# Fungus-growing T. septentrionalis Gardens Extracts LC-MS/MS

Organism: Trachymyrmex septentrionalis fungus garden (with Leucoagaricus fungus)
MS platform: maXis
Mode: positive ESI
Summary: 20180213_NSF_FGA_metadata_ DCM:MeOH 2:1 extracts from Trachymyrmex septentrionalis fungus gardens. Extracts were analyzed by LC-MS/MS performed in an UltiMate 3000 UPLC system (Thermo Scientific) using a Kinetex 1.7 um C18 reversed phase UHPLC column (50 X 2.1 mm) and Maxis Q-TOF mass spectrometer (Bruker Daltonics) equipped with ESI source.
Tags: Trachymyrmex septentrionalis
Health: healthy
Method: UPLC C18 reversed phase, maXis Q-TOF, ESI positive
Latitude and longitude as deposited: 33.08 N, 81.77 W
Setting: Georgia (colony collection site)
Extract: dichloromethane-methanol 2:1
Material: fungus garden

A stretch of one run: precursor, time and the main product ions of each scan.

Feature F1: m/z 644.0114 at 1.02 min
(644.0076 100) / (602.0223 46) / (541.9733 16) / (603.0305 16) / (518.0002 15) / (145.0676 14) / (445.4161 11) / (456.7649 11) / (574.8117 11) / (365.0997 10) / (447.9294 9) / (583.0214 9) / (478.9436 9) / (622.0536 9) / (352.9311 9) / (520.0096 8) / (288.9393 8) / (542.0153 8) / (120.9724 7) / (392.7931 7) / (639.9721 7) / (374.0351 7) / (476.9690 7) / (430.5090 6) / (581.6057 6) / (561.9999 6) / (358.8861 5) / (623.0478 5)

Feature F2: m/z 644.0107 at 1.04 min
(644.0129 100) / (602.0271 43) / (603.0378 16) / (339.0038 15) / (476.0020 11) / (372.7893 11) / (637.9949 10) / (212.9561 10) / (554.7258 10) / (518.9981 9) / (582.0061 9) / (243.9492 8) / (626.9627 8) / (583.1303 8) / (249.0852 7) / (126.9574 7) / (269.9344 6) / (581.9365 6) / (493.5674 6) / (517.9996 6) / (482.9739 6) / (623.0522 5) / (568.7101 4) / (582.0464 4)

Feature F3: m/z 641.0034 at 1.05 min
(602.0226 100) / (641.0041 29) / (582.0124 20) / (519.9180 18) / (362.9558 17) / (565.9973 17) / (573.9611 17) / (491.0028 17) / (439.9738 15) / (464.8410 15) / (603.0242 14) / (630.9814 12) / (329.0006 11) / (444.8523 11) / (518.6301 10) / (541.0505 10) / (539.0264 10) / (601.9683 9) / (621.8370 8) / (335.9832 7) / (601.9274 6) / (602.7684 6) / (477.9817 6)

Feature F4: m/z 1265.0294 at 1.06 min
(644.0042 100) / (645.0544 11) / (646.0089 10) / (645.0084 8) / (548.9580 8) / (644.9165 7) / (864.9805 6) / (305.0414 5) / (478.8283 5) / (837.9843 4) / (1056.4980 4)

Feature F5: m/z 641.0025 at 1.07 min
(602.0210 100) / (603.0237 19) / (562.0221 12) / (462.2802 11) / (539.9844 10) / (152.0029 10) / (569.8214 9) / (479.1246 8) / (562.9842 7) / (487.9899 7) / (187.1107 7) / (461.1297 7) / (541.9739 6) / (563.0300 5)

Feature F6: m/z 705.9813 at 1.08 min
(644.0176 100) / (602.0189 91) / (705.9825 49) / (622.0238 19) / (603.0401 18) / (461.7650 14) / (685.9680 13) / (312.8647 12) / (689.9373 12) / (469.9333 11) / (553.9533 10) / (605.6270 9) / (637.9510 8) / (674.2480 8) / (602.0725 8) / (606.3572 8) / (432.0711 7) / (574.7723 7) / (335.9929 7) / (503.1203 7) / (286.9658 7) / (645.0266 7) / (398.7652 6) / (647.0178 6) / (697.9446 6) / (677.9739 6) / (619.8716 6) / (599.9723 5)

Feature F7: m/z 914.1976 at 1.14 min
(293.1721 100) / (294.1748 42) / (644.0135 24) / (164.9184 10) / (291.1596 10) / (292.1568 9) / (786.6865 9) / (293.1402 9) / (255.0683 8) / (195.1818 8) / (289.1447 8) / (294.1417 8) / (752.1265 8) / (511.1606 8) / (705.9780 8) / (704.7210 7) / (505.5687 7) / (762.9230 6) / (194.2120 6) / (410.8895 6) / (301.9957 6) / (199.9876 6) / (458.0064 5) / (860.1102 5) / (292.8247 4)

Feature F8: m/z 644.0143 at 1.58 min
(602.0198 100) / (123.0097 26) / (595.9805 22) / (603.0185 21) / (331.9445 20) / (583.0200 20) / (540.0124 19) / (268.9788 16) / (342.8649 16) / (521.9597 15) / (393.9642 13) / (549.7693 13) / (541.9967 12) / (619.9713 12) / (269.9684 11) / (314.9379 11) / (462.8146 11) / (579.9500 11) / (599.9779 11) / (332.9323 11) / (580.4437 9) / (371.8463 8) / (639.9654 8) / (452.6795 8)

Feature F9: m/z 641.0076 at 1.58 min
(602.0181 100) / (641.0095 33) / (603.0341 16) / (493.1203 15) / (292.8111 14) / (310.9340 13) / (620.9604 13) / (581.9951 12) / (518.0257 11) / (591.0729 11) / (324.0183 11) / (556.8375 10) / (476.8312 9) / (617.9891 8) / (617.1501 8) / (604.1445 7) / (605.1487 7) / (605.3513 6)

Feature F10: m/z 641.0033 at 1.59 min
(602.0289 100) / (457.9732 23) / (534.7845 21) / (603.0322 20) / (580.7636 18) / (301.9396 18) / (539.9893 17) / (631.4856 14) / (558.0118 12) / (281.9488 11) / (290.9817 11) / (456.7607 10) / (604.0358 9) / (464.8297 9) / (602.6253 8) / (538.0191 7) / (605.0400 7) / (582.0108 7)

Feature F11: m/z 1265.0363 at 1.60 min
(644.0363 100) / (402.1994 15) / (352.1013 14) / (645.0292 13) / (526.6217 12) / (644.2079 11) / (583.1755 11) / (623.0742 10) / (583.0158 10) / (542.6650 9) / (948.7360 9) / (1027.9171 9) / (791.5325 8) / (815.1767 8) / (524.8243 8) / (896.4217 8) / (934.6979 7) / (643.6094 7) / (982.2216 7) / (548.6572 5) / (1096.8679 4) / (1041.5837 4) / (1202.3351 4)

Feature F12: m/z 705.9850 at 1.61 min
(644.0171 100) / (602.0282 92) / (705.9870 48) / (645.0154 30) / (538.0123 22) / (394.9332 17) / (657.9544 16) / (495.9142 16) / (552.0476 15) / (687.9929 15) / (681.9604 14) / (685.9654 13) / (622.0272 12) / (643.9229 12) / (686.9628 12) / (469.0349 12) / (284.9211 11) / (639.9797 11) / (212.9144 10) / (372.9776 8) / (679.9894 8) / (599.9597 8) / (691.7684 8) / (430.8003 7) / (444.8033 7) / (601.9269 6) / (646.0217 6) / (597.9373 6)

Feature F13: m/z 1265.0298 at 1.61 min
(644.0252 100) / (645.0456 19) / (1107.8070 14) / (645.0038 12) / (226.9522 10) / (569.8777 10) / (176.0672 9) / (784.9128 9) / (644.0977 7) / (1078.1133 7) / (639.0798 7) / (643.8978 6) / (1040.7611 6) / (1197.2301 6) / (640.7990 6) / (1059.4286 6) / (541.7549 5) / (652.5366 5) / (396.7789 5)

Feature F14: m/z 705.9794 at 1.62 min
(705.9794 100) / (644.0118 75) / (602.0285 50) / (622.0320 36) / (619.9677 14) / (539.9240 13) / (685.9458 12) / (502.7264 10) / (454.8541 9) / (685.9948 9) / (436.9113 8) / (578.9998 7) / (645.0361 7) / (601.9573 7) / (582.0081 7) / (393.9744 6) / (665.1891 6) / (473.1461 6) / (621.9382 6) / (699.9533 6) / (608.8773 5) / (517.9836 5) / (603.0450 5) / (697.9772 5) / (673.2579 5) / (618.7735 4)

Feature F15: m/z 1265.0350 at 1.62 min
(644.0145 100) / (645.0145 32) / (781.6627 12) / (763.9640 10) / (162.0446 8) / (646.0182 8) / (643.9174 8) / (624.8953 8) / (814.9609 8) / (835.1664 7) / (402.8585 7) / (937.5249 6) / (562.7055 6) / (595.5558 6) / (775.4667 5) / (610.9943 5) / (620.8198 4)

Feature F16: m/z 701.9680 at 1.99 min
(644.0140 100) / (602.0363 23) / (602.0050 19) / (565.6365 13) / (582.0027 7) / (645.0049 7) / (392.1160 6) / (646.6683 6) / (483.1580 5) / (698.9645 5) / (578.6588 5) / (455.9676 5) / (652.1611 4)

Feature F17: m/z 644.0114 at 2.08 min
(602.0186 100) / (455.9859 49) / (373.9901 38) / (287.9467 34) / (582.0273 27) / (639.9651 27) / (416.9931 27) / (373.9540 26) / (457.1801 25) / (552.8576 25) / (619.9672 25) / (617.9822 23) / (247.9308 21) / (637.9700 18) / (435.9068 17) / (444.8185 17) / (562.0240 17) / (517.9947 17) / (578.2590 16) / (493.8993 16) / (394.9432 15) / (599.1043 14) / (607.7099 12) / (453.9934 11)

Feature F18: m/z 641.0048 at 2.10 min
(602.0261 100) / (603.0207 23) / (430.2182 20) / (474.9562 16) / (518.0172 15) / (384.7819 14) / (427.2428 14) / (461.1038 14) / (457.9081 13) / (541.0110 13) / (604.0324 12) / (636.8801 12) / (538.8542 11) / (474.7922 11) / (582.0255 9) / (641.0008 9) / (622.0242 7) / (583.0258 6) / (621.9782 6)

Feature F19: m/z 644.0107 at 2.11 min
(644.0111 100) / (602.0313 49) / (639.9807 22) / (543.9750 16) / (125.9915 15) / (539.9999 13) / (555.9902 13) / (249.9616 13) / (305.1030 13) / (460.9908 13) / (353.9649 11) / (413.9814 11) / (415.9511 11) / (617.9788 10) / (400.1546 10) / (457.9770 10) / (298.9344 10) / (582.0142 9) / (545.6422 8) / (561.9536 8) / (603.0256 8) / (556.7722 8) / (427.9631 8) / (307.9503 7) / (602.1211 7) / (502.9671 7)

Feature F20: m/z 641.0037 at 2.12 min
(602.0191 100) / (538.0080 14) / (264.9896 14) / (601.9575 12) / (540.0150 12) / (290.9217 9) / (620.0011 9) / (603.0211 9) / (582.0290 8) / (514.7653 8) / (561.9992 8) / (331.2128 8) / (453.9113 8) / (454.0313 7) / (482.7854 7) / (520.0272 6) / (526.8221 6) / (569.2611 6) / (439.0587 6) / (604.0031 6) / (545.9332 5) / (600.2962 4)

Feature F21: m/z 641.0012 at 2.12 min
(602.0135 100) / (640.9967 30) / (637.9767 20) / (397.9509 16) / (603.0268 15) / (601.9276 12) / (284.9204 10) / (518.0120 10) / (279.0276 10) / (539.9362 9) / (342.8718 9) / (622.0334 9) / (602.0865 8) / (449.0885 7) / (583.9870 7) / (493.1681 6) / (619.9263 6) / (253.7465 6) / (605.0065 5) / (482.0595 5) / (582.0420 5)

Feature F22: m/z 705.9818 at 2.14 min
(705.9741 100) / (644.0046 70) / (602.0267 57) / (622.0352 30) / (582.0181 20) / (601.9758 15) / (477.9867 15) / (683.9756 12) / (623.9639 11) / (659.9816 11) / (538.8412 11) / (644.9974 10) / (496.8363 10) / (573.9797 9) / (537.9289 9) / (188.9851 8) / (625.0182 8) / (665.9904 8) / (666.7454 8) / (510.7167 8) / (686.0081 8) / (562.0032 8) / (589.9584 8) / (685.9604 8) / (604.0375 7) / (665.8597 6) / (603.9891 6)

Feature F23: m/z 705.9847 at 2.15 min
(644.0072 100) / (705.9806 75) / (582.0397 36) / (603.0265 30) / (602.0290 30) / (622.0661 19) / (325.0317 18) / (646.0124 15) / (517.9952 14) / (685.9890 14) / (617.9767 13) / (463.9107 13) / (503.1011 13) / (477.9356 11) / (499.0531 11) / (552.7589 11) / (659.9808 11) / (622.0323 10) / (550.8745 9) / (624.7184 8) / (645.0627 8) / (677.9534 8) / (660.9951 8) / (464.8586 7) / (518.9336 7) / (644.0981 7) / (585.8007 6) / (621.9738 6)

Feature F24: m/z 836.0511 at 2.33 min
(215.0291 100) / (213.1050 14) / (216.0220 13) / (191.9549 12) / (167.1973 10) / (630.7871 9) / (204.0542 9) / (586.9446 9) / (217.0121 9) / (522.8737 8) / (833.9276 8) / (643.9997 8) / (715.7949 7) / (672.8398 7) / (437.8636 6) / (777.1453 6) / (680.6460 6) / (215.2638 6) / (752.6569 6) / (423.9451 6) / (715.9642 6) / (635.7368 5) / (520.8472 5) / (701.0201 5) / (650.9562 5) / (677.9647 4)

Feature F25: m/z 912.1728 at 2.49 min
(291.1587 100) / (293.1666 87) / (644.0071 77) / (293.2048 17) / (294.1779 15) / (645.0341 14) / (292.1566 14) / (517.3763 12) / (293.6866 11) / (507.2197 11) / (542.1050 11) / (511.7889 11) / (252.8749 11) / (293.1061 11) / (305.2537 10) / (576.7460 10) / (622.0264 10) / (175.0334 10) / (546.9288 9) / (643.9041 9) / (874.2697 9) / (814.1941 8) / (742.6674 8) / (771.7800 7) / (649.6246 7) / (813.1149 7) / (851.5161 6) / (376.3620 6)

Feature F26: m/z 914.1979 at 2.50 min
(291.1542 100) / (293.1689 78) / (644.0078 43) / (292.1588 26) / (294.1801 8) / (295.2219 7) / (293.6905 6) / (849.1678 5) / (625.1390 5) / (785.9139 5) / (821.9535 5) / (617.9426 5) / (641.0067 5) / (189.0132 5) / (195.0999 5) / (294.1296 5) / (491.4067 5) / (295.1794 5) / (587.9111 4) / (622.0468 4) / (402.9725 4) / (287.3386 4)

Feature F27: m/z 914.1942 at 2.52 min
(293.1717 100) / (291.1562 58) / (644.0137 37) / (292.1629 10) / (294.1746 10) / (645.0154 8) / (295.1837 7) / (311.2113 6) / (594.7451 5) / (313.0677 5) / (660.0517 5) / (140.1401 5) / (579.8702 5) / (290.9654 5) / (786.6199 5) / (646.0250 4)

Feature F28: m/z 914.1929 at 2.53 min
(293.1732 100) / (644.0085 54) / (291.1592 41) / (294.1785 18) / (323.0544 8) / (451.8799 7) / (433.1258 7) / (405.0429 7) / (292.1557 7) / (702.9193 6) / (292.0140 6) / (135.9680 6) / (428.7765 5) / (452.9438 5) / (695.9930 5) / (526.6906 5) / (515.0411 4)

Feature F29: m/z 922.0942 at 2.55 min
(301.0721 100) / (302.0716 20) / (508.9647 12) / (644.0169 11) / (588.0692 11) / (305.1360 10) / (226.0242 6) / (764.9774 5) / (526.7300 5) / (855.2339 5) / (576.9391 5) / (650.5635 5) / (496.8066 5) / (303.0694 5) / (301.0313 5) / (450.9795 5) / (334.8459 5) / (622.0323 4) / (734.1375 4)

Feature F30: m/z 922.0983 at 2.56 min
(301.0671 100) / (302.0787 36) / (644.0262 18) / (303.0719 16) / (446.1271 14) / (279.0897 9) / (380.8532 9) / (299.2040 9) / (208.0108 9) / (450.9908 9) / (146.0741 8) / (279.9097 8) / (578.4733 8) / (695.9474 8) / (324.0627 8) / (790.0229 8) / (741.8954 8) / (781.0546 8) / (236.0723 8) / (490.9192 8) / (644.7870 7) / (699.1086 7) / (175.0781 7) / (873.2347 7) / (293.0873 7) / (417.0963 6) / (822.8831 6) / (632.1618 6)

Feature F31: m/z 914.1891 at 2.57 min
(293.1722 100) / (644.0051 36) / (294.1774 30) / (295.1801 8) / (622.0253 8) / (292.9050 8) / (301.0748 8) / (291.1675 7) / (500.7665 6) / (113.9834 6) / (739.9352 6) / (776.0058 6) / (680.6200 5) / (617.1135 5) / (717.9527 5) / (279.1064 5) / (709.1332 5) / (623.2108 5) / (289.1403 5) / (504.9694 5) / (579.9452 5) / (822.9601 4) / (900.9166 4) / (613.1378 4) / (160.8677 4)

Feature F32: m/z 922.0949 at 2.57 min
(301.0724 100) / (644.0264 18) / (323.0272 9) / (226.0262 9) / (792.9471 8) / (532.8690 7) / (223.1377 7) / (350.8920 7) / (302.0855 7) / (641.7893 6) / (147.0609 6) / (546.9556 6) / (530.7228 6) / (462.9907 5) / (643.9619 5) / (600.9580 5) / (700.5153 5) / (303.0663 5) / (701.1376 5) / (850.9976 5) / (347.1009 5) / (617.0880 5) / (797.0823 4) / (303.1202 4) / (821.7989 4)

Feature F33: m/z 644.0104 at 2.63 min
(602.0184 100) / (644.0153 69) / (562.0067 19) / (455.9945 17) / (517.9946 17) / (639.9891 15) / (308.9824 14) / (331.9605 14) / (276.9765 12) / (621.9539 12) / (522.2981 12) / (393.9722 12) / (148.9976 12) / (336.1296 11) / (503.1620 11) / (479.0003 11) / (604.0548 10) / (603.0173 10) / (258.9545 10) / (456.9745 10) / (464.1258 10) / (415.9658 9) / (583.0267 9) / (289.9363 9) / (432.0907 9) / (376.8516 9) / (498.9477 9) / (256.0604 8)

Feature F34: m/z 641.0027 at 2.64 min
(602.0253 100) / (641.0065 41) / (582.0164 20) / (603.0349 12) / (273.0680 10) / (521.9893 10) / (455.9940 9) / (507.0617 8) / (582.9940 8) / (368.9780 7) / (601.9068 7) / (482.9807 7) / (597.9505 7) / (417.0591 6) / (518.0132 6) / (541.0057 6) / (328.9886 6) / (383.9069 6) / (551.9389 6) / (436.9745 6) / (222.0938 5) / (602.0915 5) / (534.8464 5) / (602.1942 5) / (636.3863 5) / (562.0144 5) / (619.9667 4)

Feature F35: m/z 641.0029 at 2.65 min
(602.0201 100) / (641.0064 47) / (603.0267 30) / (539.0221 22) / (539.9885 21) / (612.1235 18) / (631.0411 17) / (533.9700 16) / (604.0441 15) / (582.0065 14) / (390.0746 14) / (517.9908 14) / (313.0844 13) / (257.0343 12) / (319.0862 12) / (606.5085 12) / (476.0493 12) / (493.0492 12) / (541.0386 11) / (384.9592 11) / (475.0995 11) / (622.0477 9) / (321.1070 9) / (600.9504 8) / (542.8184 7) / (483.0912 6) / (602.2170 6) / (589.1692 6)

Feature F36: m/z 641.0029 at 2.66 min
(602.0310 100) / (603.0353 31) / (582.0125 13) / (280.9748 9) / (481.7855 9) / (448.1174 9) / (289.9372 9) / (618.0010 9) / (299.9734 8) / (639.0057 8) / (488.9518 7) / (518.0142 7) / (546.1406 7) / (592.5829 7) / (251.1350 7) / (517.0055 7) / (347.1074 7) / (544.6764 6) / (303.0367 6) / (296.2329 6) / (571.5405 6) / (578.9160 6) / (619.9602 5) / (540.0244 5) / (602.9694 5) / (451.2540 4) / (360.0739 4)

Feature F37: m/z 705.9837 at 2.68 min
(644.0006 100) / (705.9894 62) / (602.0256 32) / (685.9684 27) / (601.9608 20) / (337.0963 15) / (333.0086 15) / (389.0162 14) / (386.0073 14) / (455.9869 14) / (645.9797 13) / (442.0756 13) / (599.9651 12) / (622.0101 12) / (376.8345 11) / (527.9838 11) / (644.9983 11) / (534.9571 10) / (540.0058 9) / (639.9419 9) / (680.0950 9) / (629.9670 9) / (603.0300 8) / (619.9460 8) / (535.4147 7) / (687.4388 7) / (645.0344 7) / (663.1265 7)

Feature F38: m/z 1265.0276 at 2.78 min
(644.0138 100) / (645.0222 13) / (586.8436 11) / (622.0231 9) / (140.0652 9) / (226.9496 9) / (638.1357 9) / (1243.4122 9) / (642.2747 9) / (818.2988 8) / (977.3442 8) / (933.9116 8) / (960.7351 7) / (1019.1367 7) / (555.7591 7) / (680.0783 7) / (794.9709 6) / (590.9211 6) / (960.7783 5) / (863.7603 4) / (1176.5256 4)

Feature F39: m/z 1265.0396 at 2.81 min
(644.0090 100) / (644.9752 13) / (511.7577 12) / (968.2863 12) / (970.9614 12) / (579.1272 11) / (587.1242 11) / (1222.5594 11) / (643.9641 10) / (305.1431 9) / (456.0770 9) / (567.9503 8) / (645.0242 8) / (646.8972 7) / (662.9530 7) / (645.1894 6) / (935.0114 5) / (1065.7810 5) / (1178.7192 5) / (644.0883 5) / (647.0156 5) / (574.6237 5)

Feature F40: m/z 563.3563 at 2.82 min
(293.1701 100) / (294.1728 29) / (278.0144 16) / (267.0705 12) / (198.0011 11) / (253.8692 11) / (227.0275 9) / (262.0550 8) / (291.1023 8) / (394.9078 8) / (293.1263 7) / (499.9678 7) / (158.9068 6) / (342.1273 6) / (374.0402 6) / (501.2316 4)

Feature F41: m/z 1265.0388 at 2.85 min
(644.0112 100) / (645.0110 19) / (622.0170 11) / (781.4026 9) / (317.0946 7) / (623.0693 7) / (642.6335 6) / (1062.6272 6) / (645.3334 6) / (319.9708 6) / (1032.0475 6) / (646.0165 6) / (777.4470 6) / (700.4581 5) / (574.8367 5) / (1185.6837 5)

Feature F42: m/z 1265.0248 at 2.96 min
(644.0151 100) / (645.0191 18) / (862.5906 15) / (644.0841 14) / (271.1504 14) / (517.5445 13) / (643.8260 12) / (643.9304 12) / (210.0889 10) / (633.9174 10) / (659.9930 9) / (1080.6854 9) / (739.3579 9) / (643.8755 8) / (823.2591 8) / (532.7368 8) / (644.2726 7) / (918.3434 6) / (867.5334 6) / (848.0231 6) / (650.8759 5) / (802.2820 4)

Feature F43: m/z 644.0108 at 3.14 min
(602.0260 100) / (644.0097 55) / (639.9577 11) / (569.1907 10) / (312.9392 10) / (641.0007 10) / (329.0271 10) / (582.0110 9) / (599.9717 8) / (266.9292 8) / (241.9711 8) / (318.9887 8) / (455.9556 8) / (540.0055 8) / (404.7688 8) / (295.0098 7) / (619.9698 7) / (245.8946 7) / (389.8994 7) / (457.9970 7) / (269.9437 7) / (457.1835 7) / (541.9896 7) / (518.0091 7) / (331.9684 7) / (562.0159 7) / (194.8519 6) / (375.8062 6)

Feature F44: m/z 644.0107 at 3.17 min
(644.0090 100) / (602.0153 78) / (639.9573 30) / (582.0076 17) / (640.0162 15) / (603.0355 15) / (308.0859 14) / (496.9925 14) / (600.9597 13) / (151.0954 12) / (583.0439 12) / (605.0420 12) / (465.3271 12) / (385.1489 11) / (293.8950 11) / (226.8876 10) / (538.0148 10) / (335.8445 10) / (640.2377 10) / (604.0478 10) / (309.9464 10) / (540.0532 10) / (584.1167 9) / (482.9857 9) / (637.8081 9) / (394.9492 8) / (448.8253 8) / (354.0988 8)

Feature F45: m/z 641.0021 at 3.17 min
(602.0222 100) / (603.0226 17) / (640.9955 14) / (582.0223 9) / (221.1258 6) / (583.0093 6) / (300.9869 6) / (440.8742 5) / (619.9496 5) / (582.2067 5) / (637.9625 4)

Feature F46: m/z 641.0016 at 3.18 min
(602.0270 100) / (540.0140 14) / (603.0235 12) / (541.0137 7) / (454.8189 6) / (383.0405 6) / (227.9034 6) / (582.0184 6) / (299.9785 5) / (329.9836 5) / (549.5046 5) / (542.0138 5) / (597.9602 5) / (431.9819 5) / (518.0000 5) / (522.0217 5) / (339.0001 5) / (458.1193 5) / (602.1362 5) / (370.9532 4) / (535.7785 4) / (548.9301 4) / (598.9575 4)

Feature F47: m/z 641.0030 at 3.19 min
(602.0254 100) / (518.0240 13) / (603.0689 12) / (603.0278 12) / (641.0068 8) / (452.2396 6) / (602.1031 6) / (553.1758 6) / (500.9875 6) / (220.9375 5) / (264.9269 5) / (487.1508 5) / (282.9577 5) / (521.9661 5) / (459.9625 5) / (620.1033 5)

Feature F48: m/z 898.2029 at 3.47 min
(277.1742 100) / (644.0142 23) / (278.1306 19) / (278.1790 17) / (645.0217 5) / (275.1615 4)

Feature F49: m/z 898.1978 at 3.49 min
(277.1762 100) / (644.0079 24) / (279.1496 12) / (278.1767 11) / (278.1324 8) / (219.1246 8) / (275.1514 8) / (277.1247 7) / (645.0406 6) / (691.8787 6) / (476.8481 6) / (448.4690 5) / (138.0510 5) / (242.8926 5) / (218.1181 5) / (276.0947 5) / (623.0295 5) / (734.9594 5) / (367.1436 5) / (841.5184 5) / (355.8491 4) / (645.0080 4)

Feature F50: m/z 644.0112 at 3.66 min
(602.0281 100) / (644.0170 83) / (639.9792 30) / (603.0275 19) / (393.9712 17) / (622.0067 16) / (539.9963 16) / (582.0164 16) / (392.6915 15) / (265.1653 15) / (640.9494 12) / (561.9957 11) / (382.9689 11) / (496.0118 11) / (557.1139 11) / (520.9008 11) / (233.0022 11) / (641.5030 10) / (563.0043 9) / (362.8479 9) / (557.9304 9) / (599.9617 9) / (465.2494 8) / (637.9655 8) / (353.1656 8) / (583.0085 8) / (619.9646 8) / (346.9099 8)

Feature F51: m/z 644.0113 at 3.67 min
(602.0173 100) / (644.0146 55) / (603.0276 19) / (546.8210 18) / (352.9461 16) / (637.9760 16) / (424.7785 15) / (601.9623 15) / (366.1279 14) / (252.0025 14) / (568.8737 13) / (617.9867 13) / (274.9262 13) / (518.0070 12) / (185.9438 12) / (354.1375 12) / (443.9859 11) / (247.0607 11) / (598.0343 11) / (411.9099 11) / (309.1706 10) / (338.8929 10) / (639.9839 10) / (248.9097 9) / (577.2256 9) / (604.0320 9) / (641.9865 9) / (309.9322 9)
